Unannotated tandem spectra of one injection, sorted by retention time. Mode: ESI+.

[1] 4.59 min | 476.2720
dominant (over 50%): 229.154
major (15 to 50%): 120.080 / 133.086
minor (4 to 15%): 145.085 / 177.112 / 219.148 / 230.157 / 305.157 / 349.182 / 361.184 / 393.208 / 405.208 / 437.236 / 449.235

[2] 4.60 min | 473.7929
dominant (over 50%): 229.154
major (15 to 50%): 120.080 / 219.148
minor (4 to 15%): 133.085 / 177.111 / 230.157 / 305.156 / 349.182 / 393.209 / 405.209 / 437.234 / 449.235
trace (up to 4%): 145.085 / 361.181

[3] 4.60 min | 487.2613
dominant (over 50%): 484.253 / 487.261
major (15 to 50%): 437.236 / 484.755 / 485.254
minor (4 to 15%): 133.086 / 179.033 / 305.154 / 343.164 / 349.184 / 361.178 / 393.209 / 449.235 / 481.259

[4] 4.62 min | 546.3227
dominant (over 50%): 133.086
major (15 to 50%): 101.059 / 145.086 / 155.070 / 159.092 / 177.111 / 180.101 / 303.171 / 529.256 / 535.760
minor (4 to 15%): 111.045 / 134.090 / 175.093 / 536.258

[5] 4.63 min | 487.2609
dominant (over 50%): 133.085 / 487.259
major (15 to 50%): 145.085 / 177.111 / 179.032 / 180.099 / 484.254 / 484.753 / 485.261
minor (4 to 15%): 134.091 / 156.075 / 233.066 / 405.203 / 484.300

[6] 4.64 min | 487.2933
dominant (over 50%): 133.086
major (15 to 50%): 101.059 / 145.085 / 177.111
minor (4 to 15%): 102.068 / 124.079 / 131.069 / 134.089 / 146.091 / 175.097 / 178.114 / 180.101 / 189.111 / 195.119

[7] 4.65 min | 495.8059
dominant (over 50%): 133.086
major (15 to 50%): 145.085 / 177.111 / 305.156 / 349.182 / 361.182 / 393.209 / 405.209 / 437.235 / 449.234 / 481.261 / 493.260
minor (4 to 15%): 101.060 / 261.130

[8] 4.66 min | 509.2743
dominant (over 50%): 509.274
major (15 to 50%): 506.267 / 506.767 / 507.269
minor (4 to 15%): 133.085 / 305.155 / 349.182 / 393.208 / 437.235 / 449.234 / 481.260 / 484.253 / 493.260 / 507.771

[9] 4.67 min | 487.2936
dominant (over 50%): 133.086
major (15 to 50%): 101.059 / 145.085 / 177.112
minor (4 to 15%): 102.067 / 117.091 / 131.070 / 134.090 / 139.083 / 175.096 / 178.115 / 180.102 / 221.139 / 301.153

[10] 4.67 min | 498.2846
dominant (over 50%): 133.085 / 393.209 / 437.235 / 481.260 / 493.261
major (15 to 50%): 145.085 / 177.111 / 180.100 / 305.156 / 349.181 / 361.183 / 405.209 / 449.233 / 482.264

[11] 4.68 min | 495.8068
dominant (over 50%): 133.085 / 177.111 / 437.234
major (15 to 50%): 145.085 / 180.102 / 305.157 / 349.183 / 361.182 / 393.208 / 405.209 / 449.235 / 481.259 / 493.260
minor (4 to 15%): 261.128

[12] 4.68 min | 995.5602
dominant (over 50%): 995.560
trace (up to 4%): 131.071 / 133.085 / 134.090 / 136.069 / 177.111 / 221.136 / 301.153 / 303.092 / 304.100 / 322.201 / 437.182 / 594.285 / 991.604

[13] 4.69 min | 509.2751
dominant (over 50%): 509.275
major (15 to 50%): 506.267 / 506.765
minor (4 to 15%): 180.101 / 233.068 / 261.131 / 349.183 / 393.208 / 405.209 / 437.232 / 449.232 / 481.260 / 493.264 / 507.268

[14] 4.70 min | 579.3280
dominant (over 50%): 133.086
major (15 to 50%): 101.060 / 177.055 / 177.111 / 180.101 / 217.104 / 261.131 / 305.156 / 349.183 / 393.209 / 437.233 / 481.261 / 493.262 / 567.296

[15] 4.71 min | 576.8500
dominant (over 50%): 133.085 / 177.053
major (15 to 50%): 122.095 / 145.030 / 177.111 / 255.211 / 305.156 / 349.182 / 361.184 / 393.210 / 437.235 / 481.264 / 556.360 / 574.373

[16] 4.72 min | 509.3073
dominant (over 50%): 133.086
major (15 to 50%): 101.060 / 145.086 / 177.111
minor (4 to 15%): 99.043 / 102.067 / 124.081 / 134.088 / 139.085 / 175.097 / 180.101 / 189.111 / 195.122 / 239.147

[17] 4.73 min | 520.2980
dominant (over 50%): 133.086 / 393.209 / 437.235 / 481.261
major (15 to 50%): 145.085 / 177.112 / 261.130 / 305.156 / 349.183 / 405.209 / 449.235 / 493.262
minor (4 to 15%): 361.183 / 494.261

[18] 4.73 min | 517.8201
dominant (over 50%): 133.085
major (15 to 50%): 145.086 / 177.112 / 349.183 / 393.208 / 405.208 / 437.234 / 449.235 / 481.260 / 493.260
minor (4 to 15%): 261.129 / 361.182 / 438.236 / 482.264

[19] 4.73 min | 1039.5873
dominant (over 50%): 1039.588
trace (up to 4%): 133.085 / 134.089 / 145.085 / 146.088 / 175.096 / 177.112 / 178.112 / 221.137 / 1018.605 / 1019.605 / 1035.637 / 1036.642

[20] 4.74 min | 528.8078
dominant (over 50%): 133.085 / 349.183 / 393.210 / 437.235 / 481.262 / 525.287
major (15 to 50%): 177.112 / 233.069 / 277.096 / 361.182 / 405.209 / 449.233 / 493.260 / 506.268

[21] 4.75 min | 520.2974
dominant (over 50%): 133.085 / 393.209 / 481.261
major (15 to 50%): 145.086 / 177.112 / 180.102 / 305.157 / 349.182 / 405.211 / 437.236 / 449.235 / 482.262 / 493.261
minor (4 to 15%): 438.237

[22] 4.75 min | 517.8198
dominant (over 50%): 133.085
major (15 to 50%): 177.112 / 180.101 / 305.156 / 349.182 / 393.210 / 437.235 / 449.233 / 481.262 / 493.258
minor (4 to 15%): 101.061 / 145.086 / 166.089 / 361.184

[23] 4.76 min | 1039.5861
dominant (over 50%): 1039.587
trace (up to 4%): 133.088 / 134.090 / 138.051 / 145.032 / 177.053 / 177.112 / 287.056 / 303.168 / 409.245 / 463.201 / 1035.627 / 1036.636 / 1037.640

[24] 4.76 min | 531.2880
dominant (over 50%): 531.288
major (15 to 50%): 161.059 / 528.281 / 528.781
minor (4 to 15%): 133.086 / 180.101 / 243.102 / 251.142 / 349.182 / 393.206 / 437.236 / 481.261 / 525.290 / 529.280

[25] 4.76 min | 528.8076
dominant (over 50%): 133.086 / 180.102
major (15 to 50%): 145.086 / 166.087 / 177.113 / 217.102 / 305.155 / 393.211 / 437.237 / 449.236 / 481.260 / 493.259 / 506.269 / 525.290

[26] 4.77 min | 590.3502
dominant (over 50%): 133.086
major (15 to 50%): 177.111
minor (4 to 15%): 101.060 / 113.058 / 134.090 / 145.085 / 151.096 / 155.069 / 175.097 / 180.102 / 195.121 / 199.096 / 263.138 / 301.154

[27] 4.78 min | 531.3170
dominant (over 50%): 133.086
major (15 to 50%): 145.086 / 177.112
minor (4 to 15%): 99.044 / 101.059 / 102.066 / 131.070 / 134.090 / 161.058 / 175.096 / 180.103 / 189.112 / 239.147 / 528.780

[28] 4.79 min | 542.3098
dominant (over 50%): 133.086 / 177.112 / 437.236 / 481.262
major (15 to 50%): 144.076 / 145.086 / 305.158 / 349.182 / 393.209 / 405.209 / 449.235 / 493.262 / 525.288 / 537.287

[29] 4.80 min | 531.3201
dominant (over 50%): 133.086
major (15 to 50%): 145.085 / 161.060 / 177.112
minor (4 to 15%): 101.059 / 102.066 / 131.071 / 134.089 / 180.101 / 195.121 / 227.109 / 321.183 / 349.182 / 369.205

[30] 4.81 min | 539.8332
dominant (over 50%): 133.086
major (15 to 50%): 145.085 / 177.111 / 349.182 / 393.208 / 437.236 / 481.261 / 493.260 / 525.287 / 537.287
minor (4 to 15%): 180.102 / 305.158 / 405.210 / 449.236

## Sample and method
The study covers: Homo sapiens, Rattus norvegicus
Instrument: maXis
Preparation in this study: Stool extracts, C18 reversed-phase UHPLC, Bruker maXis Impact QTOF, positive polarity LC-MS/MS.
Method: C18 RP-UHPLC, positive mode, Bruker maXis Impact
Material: stool
Title: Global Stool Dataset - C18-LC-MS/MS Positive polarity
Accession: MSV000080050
